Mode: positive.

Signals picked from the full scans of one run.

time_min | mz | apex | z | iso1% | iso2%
14.52 | 101.071 | 2.9e1 | - | - | -
14.52 | 604.572 | 2.0e1 | - | - | -
14.52 | 546.493 | 2.0e1 | - | - | -
14.52 | 616.567 | 1.4e1 | - | - | -
14.52 | 603.552 | 1.2e1 | - | - | -
14.53 | 223.989 | 4.4e1 | - | - | -
14.53 | 165.989 | 2.3e1 | - | - | -
14.53 | 590.561 | 2.1e1 | - | - | -
14.53 | 987.515 | 1.8e1 | 1 | 50 | -
14.53 | 495.474 | 1.3e1 | - | - | -
14.53 | 443.351 | 1.2e1 | - | - | -
14.53 | 1009.519 | 1.2e1 | - | - | -
14.54 | 145.954 | 3.0e1 | - | - | -
14.54 | 594.598 | 2.5e1 | - | - | -
14.55 | 562.534 | 2.6e1 | - | - | -
14.55 | 618.594 | 1.9e1 | - | - | -
14.55 | 440.410 | 1.4e1 | - | - | -
14.55 | 269.094 | 1.2e1 | - | - | -
14.55 | 101.505 | 1.2e1 | - | - | -
14.55 | 642.583 | 9.1e0 | - | - | -
14.55 | 528.538 | 1.2e1 | - | - | -
14.55 | 438.387 | 1.1e1 | - | - | -
14.57 | 578.566 | 2.4e1 | - | - | -
14.57 | 520.482 | 1.8e1 | - | - | -
14.57 | 609.604 | 1.0e1 | - | - | -
14.58 | 468.451 | 2.6e1 | - | - | -
14.58 | 578.186 | 2.5e1 | - | - | -
14.58 | 450.436 | 1.8e1 | - | - | -
14.58 | 563.535 | 1.0e1 | - | - | -
14.59 | 115.963 | 2.8e1 | - | - | -
14.59 | 100.011 | 2.2e1 | - | - | -
14.59 | 574.528 | 1.9e1 | - | - | -
14.59 | 646.619 | 1.2e1 | - | - | -
14.60 | 141.981 | 5.3e1 | - | - | -
14.60 | 526.521 | 2.6e1 | - | - | -
14.60 | 508.474 | 2.3e1 | - | - | -
14.60 | 115.966 | 2.5e1 | - | - | -
14.60 | 622.622 | 1.9e1 | - | - | -
14.60 | 558.498 | 1.7e1 | - | - | -
14.60 | 355.276 | 1.5e1 | - | - | -
14.61 | 490.440 | 2.4e1 | - | - | -
14.61 | 110.015 | 1.9e1 | - | - | -
14.61 | 154.967 | 1.5e1 | - | - | -
14.61 | 551.551 | 8.9e0 | - | - | -
14.62 | 516.451 | 1.5e1 | - | - | -
14.63 | 464.409 | 1.7e1 | - | - | -
14.63 | 539.538 | 1.5e1 | - | - | -
14.63 | 101.506 | 1.4e1 | - | - | -
14.64 | 113.964 | 1.8e1 | - | - | -
14.64 | 581.577 | 1.1e1 | - | - | -
14.64 | 270.601 | 1.0e1 | - | - | -
14.64 | 143.068 | 1.0e1 | - | - | -
14.64 | 542.439 | 8.4e0 | - | - | -
14.65 | 508.483 | 3.1e1 | - | - | -
14.65 | 521.496 | 1.3e1 | - | - | -
14.65 | 453.409 | 1.0e1 | - | - | -
14.65 | 186.982 | 3.0e1 | 1 | 13 | -
14.65 | 566.553 | 3.0e1 | - | - | -
14.65 | 620.611 | 2.0e1 | - | - | -
14.65 | 454.443 | 2.0e1 | - | - | -
14.66 | 554.553 | 2.4e1 | - | - | -
14.66 | 638.662 | 2.1e1 | - | - | -
14.66 | 483.277 | 1.8e1 | - | - | -
14.66 | 128.949 | 1.1e1 | - | - | -
14.67 | 468.456 | 2.9e1 | - | - | -
14.67 | 466.441 | 2.3e1 | - | - | -
14.67 | 731.411 | 1.9e1 | - | - | -
14.67 | 470.474 | 1.5e1 | - | - | -
14.67 | 101.506 | 1.4e1 | - | - | -
14.68 | 482.472 | 3.5e1 | - | - | -
14.68 | 649.656 | 1.3e1 | - | - | -
14.68 | 178.985 | 1.1e1 | - | - | -
14.69 | 578.559 | 3.0e1 | - | - | -
14.69 | 560.522 | 2.2e1 | - | - | -
14.69 | 644.627 | 1.8e1 | - | - | -
14.69 | 114.011 | 1.1e1 | - | - | -
14.69 | 494.799 | 1.0e1 | - | - | -
14.69 | 651.632 | 1.0e1 | - | - | -
14.69 | 614.549 | 9.1e0 | - | - | -
14.69 | 101.968 | 9.1e0 | - | - | -
14.70 | 313.275 | 6.8e1 | - | - | -
14.70 | 243.888 | 6.1e1 | - | - | -
14.70 | 506.467 | 3.5e1 | - | - | -
14.70 | 624.651 | 2.6e1 | - | - | -
14.70 | 478.440 | 2.4e1 | - | - | -
14.70 | 579.572 | 1.8e1 | - | - | -
14.71 | 507.267 | 5.6e1 | - | - | -
14.71 | 731.430 | 3.8e1 | - | - | -
14.71 | 698.645 | 1.2e1 | - | - | -
14.71 | 510.506 | 3.0e1 | - | - | -
14.71 | 157.083 | 2.7e1 | - | - | -
14.71 | 498.489 | 2.1e1 | - | - | -
14.71 | 486.488 | 1.3e1 | - | - | -
14.71 | 656.610 | 1.2e1 | - | - | -
14.71 | 642.601 | 1.1e1 | - | - | -
14.72 | 538.523 | 3.2e1 | - | - | -
14.73 | 535.513 | 1.4e1 | - | - | -
14.73 | 543.198 | 1.0e1 | - | - | -
14.73 | 659.644 | 9.1e0 | - | - | -
14.73 | 688.655 | 9.1e0 | - | - | -
14.74 | 539.190 | 4.3e1 | - | - | -
14.74 | 582.600 | 2.9e1 | - | - | -
14.74 | 525.513 | 1.3e1 | - | - | -
14.74 | 640.667 | 1.2e1 | - | - | -
14.74 | 647.620 | 1.1e1 | - | - | -
14.74 | 291.887 | 8.3e0 | - | - | -
14.75 | 623.623 | 1.8e1 | - | - | -
14.75 | 605.569 | 1.2e1 | - | - | -
14.76 | 142.988 | 2.3e1 | - | - | -
14.76 | 182.964 | 6.7e1 | - | - | -
14.76 | 553.546 | 2.2e1 | - | - | -
14.76 | 539.527 | 1.6e1 | - | - | -
14.77 | 552.547 | 3.4e1 | - | - | -
14.77 | 608.607 | 2.9e1 | - | - | -
14.77 | 588.555 | 2.1e1 | - | - | -
14.77 | 507.494 | 1.3e1 | - | - | -
14.77 | 113.965 | 1.2e1 | - | - | -
14.77 | 687.666 | 1.1e1 | - | - | -
14.77 | 355.286 | 1.0e1 | - | - | -
14.78 | 614.569 | 2.0e1 | - | - | -
14.78 | 137.967 | 1.8e1 | - | - | -
14.78 | 690.681 | 1.3e1 | - | - | -
14.78 | 483.461 | 1.2e1 | - | - | -
14.79 | 101.072 | 2.9e1 | - | - | -
14.79 | 568.571 | 2.7e1 | - | - | -
14.79 | 495.465 | 2.4e1 | - | - | -
14.79 | 533.495 | 1.8e1 | - | - | -
14.79 | 621.616 | 1.8e1 | - | - | -
14.79 | 101.510 | 1.5e1 | - | - | -
14.79 | 101.966 | 1.0e1 | - | - | -
14.80 | 550.540 | 3.7e1 | - | - | -
14.81 | 313.271 | 6.1e1 | - | - | -
14.81 | 554.561 | 3.7e1 | - | - | -
14.81 | 548.511 | 3.4e1 | - | - | -
14.81 | 245.882 | 3.2e1 | - | - | -
14.81 | 616.575 | 2.4e1 | - | - | -
14.81 | 581.581 | 1.6e1 | - | - | -
14.81 | 224.994 | 1.2e1 | - | - | -
14.81 | 663.451 | 9.1e0 | - | - | -
14.82 | 540.547 | 3.2e1 | - | - | -
14.82 | 586.515 | 2.1e1 | - | - | -
14.82 | 605.576 | 1.4e1 | - | - | -
14.82 | 663.647 | 1.2e1 | - | - | -
14.82 | 480.454 | 3.5e1 | - | - | -
14.82 | 145.958 | 3.0e1 | - | - | -
14.82 | 574.526 | 2.9e1 | - | - | -
14.82 | 523.500 | 1.9e1 | - | - | -
14.82 | 561.518 | 1.7e1 | - | - | -
14.82 | 479.435 | 1.2e1 | - | - | -
14.83 | 576.549 | 3.4e1 | - | - | -
14.83 | 539.533 | 1.7e1 | - | - | -
14.83 | 314.279 | 1.4e1 | - | - | -
14.84 | 608.610 | 4.0e1 | - | - | -
14.84 | 518.468 | 3.0e1 | - | - | -
14.84 | 630.588 | 2.7e1 | - | - | -
14.84 | 731.451 | 2.6e1 | - | - | -
14.84 | 610.635 | 2.2e1 | - | - | -
14.84 | 678.686 | 1.5e1 | - | - | -
14.85 | 223.985 | 4.1e1 | - | - | -
14.85 | 506.478 | 3.6e1 | - | - | -
14.85 | 591.566 | 1.6e1 | - | - | -
14.86 | 505.257 | 3.5e1 | - | - | -
14.86 | 576.539 | 3.4e1 | - | - | -
14.86 | 516.455 | 2.1e1 | - | - | -
14.86 | 541.549 | 1.4e1 | - | - | -
14.87 | 243.881 | 6.6e1 | - | - | -
14.87 | 546.490 | 3.7e1 | - | - | -
14.87 | 470.465 | 2.7e1 | - | - | -
14.87 | 478.444 | 2.2e1 | - | - | -
14.87 | 138.975 | 2.0e1 | - | - | -
14.87 | 250.858 | 1.0e1 | - | - | -
14.88 | 494.464 | 4.6e1 | - | - | -
14.88 | 548.505 | 4.4e1 | - | - | -
14.88 | 186.979 | 3.7e1 | - | - | -
14.88 | 634.622 | 3.0e1 | - | - | -
14.88 | 283.275 | 1.4e1 | - | - | -
14.88 | 637.663 | 1.2e1 | - | - | -
14.88 | 500.514 | 1.1e1 | - | - | -
14.88 | 114.012 | 1.0e1 | - | - | -
14.89 | 504.453 | 2.9e1 | - | - | -
14.89 | 551.531 | 2.7e1 | - | - | -
14.89 | 165.986 | 2.4e1 | - | - | -
14.89 | 436.395 | 9.1e0 | - | - | -
14.90 | 578.558 | 4.5e1 | - | - | -
14.90 | 608.601 | 3.7e1 | - | - | -
14.90 | 532.485 | 3.2e1 | - | - | -
14.90 | 530.478 | 2.8e1 | - | - | -
14.90 | 509.479 | 2.7e1 | - | - | -
14.90 | 484.483 | 2.3e1 | - | - | -
14.90 | 595.607 | 1.9e1 | - | - | -
14.90 | 658.633 | 1.6e1 | - | - | -
14.90 | 676.657 | 1.6e1 | - | - | -
14.90 | 178.990 | 1.3e1 | - | - | -
14.90 | 450.404 | 1.3e1 | - | - | -
14.90 | 702.643 | 1.1e1 | - | - | -
14.91 | 534.497 | 4.6e1 | - | - | -
14.91 | 554.550 | 4.2e1 | - | - | -
14.91 | 568.576 | 3.5e1 | - | - | -
14.91 | 604.569 | 3.3e1 | - | - | -
14.92 | 648.632 | 3.4e1 | - | - | -
